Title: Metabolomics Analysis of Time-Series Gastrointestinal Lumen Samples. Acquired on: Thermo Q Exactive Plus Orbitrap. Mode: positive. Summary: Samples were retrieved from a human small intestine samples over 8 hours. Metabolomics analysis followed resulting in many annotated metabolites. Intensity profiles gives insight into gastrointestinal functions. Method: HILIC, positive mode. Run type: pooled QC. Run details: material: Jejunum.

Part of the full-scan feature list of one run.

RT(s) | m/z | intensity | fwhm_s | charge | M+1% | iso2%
841 | 84.0810 | 7.2e5 | 4 | - | - | -
842 | 77.0387 | 2.0e6 | 6 | - | - | -
842 | 214.1023 | 1.2e6 | 31 | - | - | -
842 | 72.0810 | 7.5e5 | 3 | - | - | -
842 | 60.0448 | 1.0e6 | 2 | - | - | -
842 | 61.0400 | 3.3e5 | 30 | - | - | -
843 | 122.0968 | 1.5e6 | 2 | - | - | -
843 | 101.0793 | 4.9e5 | 2 | - | - | -
843 | 214.0356 | 4.7e5 | 2 | - | - | -
843 | 139.1234 | 6.0e5 | 5 | - | - | -
843 | 122.0968 | 1.5e6 | 1 | - | - | -
843 | 83.0606 | 8.4e5 | 1 | - | - | -
843 | 84.0810 | 8.2e5 | 2 | - | - | -
844 | 60.0448 | 1.4e6 | 1 | - | - | -
844 | 118.0867 | 5.5e5 | 1 | - | - | -
844 | 214.1506 | 4.5e5 | 2 | - | - | -
844 | 135.1020 | 5.4e5 | 13 | 1 | 6 | -
844 | 118.0866 | 5.4e5 | 2 | - | - | -
845 | 102.1280 | 7.4e5 | 4 | - | - | -
845 | 118.0656 | 2.4e6 | 2 | - | - | -
845 | 141.0008 | 2.5e6 | 1 | - | - | -
845 | 111.0920 | 7.8e5 | 4 | - | - | -
845 | 115.1233 | 3.1e5 | 13 | - | - | -
846 | 101.0794 | 5.1e5 | 3 | - | - | -
846 | 113.1076 | 7.5e5 | 2 | - | - | -
846 | 214.1466 | 6.7e5 | 10 | - | - | -
846 | 144.9826 | 5.0e5 | 6 | - | - | -
847 | 95.0494 | 4.9e5 | 25 | 1 | 5 | -
847 | 113.1076 | 7.2e5 | 2 | - | - | -
847 | 60.0448 | 1.3e6 | 5 | - | - | -
848 | 84.0810 | 9.3e5 | 4 | - | - | -
848 | 77.0387 | 1.9e6 | 2 | 1 | 8 | -
848 | 122.0968 | 1.5e6 | 1 | - | - | -
848 | 118.0866 | 5.2e5 | 4 | - | - | -
848 | 72.0810 | 7.6e5 | 4 | - | - | -
848 | 111.0920 | 6.6e5 | 2 | - | - | -
849 | 102.1280 | 6.6e5 | 2 | - | - | -
849 | 83.0606 | 8.4e5 | 2 | - | - | -
849 | 72.0810 | 6.0e5 | 2 | - | - | -
849 | 214.0998 | 1.1e6 | 5 | - | - | -
849 | 111.0920 | 6.6e5 | 3 | - | - | -
850 | 122.0968 | 1.5e6 | 4 | - | - | -
851 | 214.1453 | 5.2e5 | 1 | - | - | -
851 | 60.0448 | 1.4e6 | 4 | - | - | -
852 | 77.0387 | 1.9e6 | 3 | - | - | -
852 | 88.1123 | 2.8e5 | 13 | - | - | -
852 | 214.1023 | 1.2e6 | 30 | - | - | -
852 | 111.0920 | 6.9e5 | 9 | - | - | -
852 | 83.0606 | 9.1e5 | 2 | - | - | -
853 | 92.0372 | 3.9e5 | 4 | - | - | -
853 | 102.1280 | 6.6e5 | 9 | - | - | -
853 | 118.0866 | 4.6e5 | 7 | - | - | -
853 | 122.0968 | 1.5e6 | 5 | - | - | -
853 | 214.1452 | 5.2e5 | 2 | - | - | -
854 | 72.0810 | 5.2e5 | 3 | - | - | -
854 | 80.9481 | 3.5e5 | 26 | - | - | -
854 | 83.0606 | 9.8e5 | 2 | - | - | -
854 | 214.0338 | 6.7e5 | 9 | - | - | -
855 | 60.0448 | 1.5e6 | 3 | - | - | -
855 | 214.0304 | 5.4e5 | 2 | - | - | -
855 | 77.0387 | 1.9e6 | 2 | - | - | -
855 | 214.1489 | 6.2e5 | 3 | - | - | -
855 | 144.9826 | 4.7e5 | 38 | - | - | -
856 | 119.0688 | 3.2e5 | 111 | - | - | -
856 | 101.0793 | 5.1e5 | 4 | - | - | -
856 | 72.0810 | 4.9e5 | 11 | - | - | -
856 | 95.0494 | 4.4e5 | 5 | - | - | -
857 | 60.0448 | 1.6e6 | 3 | - | - | -
857 | 214.0311 | 6.1e5 | 2 | - | - | -
858 | 122.0968 | 1.6e6 | 4 | - | - | -
858 | 77.0387 | 1.8e6 | 1 | - | - | -
858 | 113.1076 | 5.1e5 | 5 | - | - | -
858 | 80.0497 | 2.5e5 | 34 | - | - | -
859 | 122.0968 | 1.6e6 | 3 | - | - | -
859 | 77.0387 | 1.9e6 | 1 | - | - | -
859 | 214.1466 | 6.5e5 | 2 | 1 | 11 | -
860 | 84.0810 | 1.4e6 | 4 | 1 | 7 | -
860 | 60.0448 | 1.7e6 | 9 | 1 | 4 | -
860 | 83.0606 | 9.9e5 | 5 | - | - | -
861 | 75.1000 | 3.9e5 | 2 | - | - | -
861 | 95.0494 | 4.0e5 | 3 | - | - | -
861 | 214.0352 | 5.6e5 | 7 | - | - | -
862 | 77.0387 | 1.8e6 | 2 | 1 | 8 | -
863 | 77.0387 | 1.9e6 | 3 | 1 | 9 | -
863 | 214.1476 | 6.3e5 | 4 | - | - | -
864 | 114.0917 | 4.6e5 | 18 | - | - | -
864 | 92.0371 | 3.9e5 | 4 | - | - | -
864 | 84.0810 | 1.1e6 | 2 | - | - | -
864 | 101.0793 | 5.7e5 | 3 | - | - | -
865 | 122.0968 | 1.6e6 | 6 | - | - | -
865 | 77.0387 | 1.7e6 | 2 | 1 | 7 | -
866 | 83.0606 | 9.3e5 | 2 | - | - | -
866 | 111.0920 | 6.2e5 | 4 | - | - | -
867 | 75.1000 | 4.3e5 | 3 | - | - | -
867 | 72.0810 | 3.7e5 | 1 | - | - | -
867 | 95.0494 | 3.5e5 | 4 | - | - | -
867 | 77.0387 | 1.7e6 | 2 | 1 | 9 | -
867 | 214.1506 | 4.7e5 | 2 | - | - | -
867 | 139.1234 | 3.3e5 | 8 | - | - | -
867 | 214.0711 | 2.4e5 | 21 | - | - | -
868 | 122.0968 | 1.6e6 | 3 | - | - | -
868 | 84.0810 | 7.3e5 | 4 | - | - | -
868 | 214.0300 | 4.3e5 | 2 | - | - | -
869 | 111.0920 | 5.4e5 | 6 | - | - | -
870 | 60.0448 | 1.1e6 | 3 | - | - | -
871 | 77.0387 | 1.9e6 | 3 | 1 | 7 | -
871 | 214.1459 | 6.3e5 | 2 | - | - | -
871 | 95.0494 | 3.9e5 | 6 | - | - | -
871 | 214.0301 | 4.8e5 | 3 | - | - | -
871 | 214.1093 | 2.7e5 | 3 | - | - | -
871 | 101.0793 | 5.7e5 | 4 | - | - | -
871 | 102.1280 | 5.5e5 | 5 | - | - | -
872 | 77.0387 | 1.8e6 | 2 | 1 | 8 | -
872 | 214.0334 | 6.4e5 | 8 | - | - | -
872 | 75.1000 | 4.9e5 | 6 | - | - | -
872 | 113.1076 | 4.0e5 | 16 | - | - | -
873 | 115.1233 | 2.6e5 | 25 | - | - | -
874 | 214.0361 | 3.6e5 | 2 | - | - | -
874 | 170.0969 | 2.7e5 | 27 | - | - | -
875 | 163.1333 | 1.1e6 | 31 | - | - | -
875 | 95.0494 | 3.9e5 | 2 | - | - | -
877 | 122.0968 | 1.5e6 | 4 | - | - | -
877 | 214.1023 | 9.4e5 | 5 | - | - | -
877 | 83.0606 | 6.8e5 | 5 | 1 | 3 | -
878 | 214.1477 | 6.1e5 | 5 | - | - | -
878 | 111.0920 | 4.6e5 | 10 | 1 | 6 | -
878 | 114.0917 | 4.0e5 | 1 | - | - | -
878 | 77.0387 | 1.7e6 | 5 | - | - | -
879 | 214.0314 | 5.9e5 | 3 | 1 | 11 | -
879 | 75.1000 | 4.4e5 | 2 | - | - | -
879 | 72.0810 | 2.9e5 | 13 | - | - | -
879 | 114.0917 | 4.3e5 | 6 | - | - | -
880 | 60.0448 | 9.9e5 | 4 | - | - | -
880 | 75.1000 | 4.2e5 | 2 | - | - | -
881 | 101.0793 | 5.3e5 | 1 | - | - | -
881 | 163.1333 | 1.0e6 | 12 | - | - | -
882 | 122.0968 | 1.7e6 | 5 | - | - | -
882 | 77.0387 | 1.6e6 | 1 | 1 | 8 | -
882 | 83.0606 | 6.7e5 | 5 | - | - | -
882 | 101.0794 | 5.5e5 | 2 | - | - | -
882 | 102.1280 | 4.9e5 | 3 | - | - | -
882 | 214.0301 | 4.5e5 | 1 | - | - | -
883 | 77.0387 | 1.7e6 | 1 | - | - | -
883 | 118.0656 | 2.5e6 | 2 | - | - | -
884 | 214.0346 | 5.7e5 | 5 | - | - | -
884 | 60.0448 | 7.9e5 | 2 | - | - | -
884 | 214.1484 | 6.3e5 | 4 | - | - | -
884 | 214.0306 | 4.3e5 | 3 | - | - | -
884 | 75.1000 | 3.8e5 | 1 | - | - | -
885 | 77.0387 | 1.6e6 | 6 | - | - | -
885 | 214.0343 | 6.0e5 | 5 | - | - | -
885 | 101.0794 | 5.5e5 | 2 | - | - | -
885 | 102.1280 | 5.4e5 | 2 | - | - | -
886 | 118.0656 | 2.4e6 | 1 | - | - | -
886 | 214.1024 | 9.9e5 | 15 | - | - | -
886 | 83.0606 | 6.2e5 | 3 | - | - | -
886 | 214.1505 | 3.8e5 | 2 | - | - | -
887 | 122.0968 | 1.6e6 | 3 | - | - | -
887 | 114.0917 | 4.1e5 | 7 | - | - | -
887 | 102.1280 | 5.4e5 | 7 | - | - | -
888 | 101.0794 | 5.8e5 | 2 | - | - | -
888 | 92.0372 | 3.1e5 | 1 | - | - | -
888 | 60.0448 | 8.7e5 | 2 | - | - | -
889 | 214.1481 | 5.8e5 | 3 | - | - | -
889 | 122.0968 | 1.6e6 | 3 | - | - | -
889 | 101.0794 | 5.2e5 | 2 | - | - | -
890 | 77.0387 | 1.5e6 | 1 | 1 | 9 | -
891 | 60.0448 | 8.6e5 | 6 | - | - | -
891 | 214.1505 | 4.1e5 | 4 | - | - | -
891 | 83.0606 | 6.3e5 | 1 | - | - | -
891 | 101.0793 | 5.4e5 | 2 | - | - | -
891 | 122.0968 | 1.7e6 | 4 | - | - | -
892 | 77.0387 | 1.5e6 | 3 | - | - | -
892 | 72.0810 | 2.4e5 | 4 | - | - | -
892 | 80.0497 | 2.3e5 | 19 | - | - | -
893 | 95.0494 | 2.8e5 | 1 | - | - | -
894 | 80.0497 | 2.7e5 | 2 | - | - | -
894 | 77.0387 | 1.6e6 | 3 | 1 | 7 | -
894 | 214.1444 | 3.7e5 | 2 | - | - | -
894 | 214.0324 | 5.8e5 | 3 | 1 | 12 | -
894 | 214.1510 | 3.4e5 | 2 | - | - | -
895 | 61.0400 | 2.5e5 | 9 | - | - | -
896 | 122.0968 | 1.7e6 | 3 | - | - | -
896 | 102.1280 | 5.1e5 | 6 | - | - | -
897 | 118.0656 | 2.4e6 | 1 | - | - | -
897 | 60.0448 | 8.3e5 | 3 | - | - | -
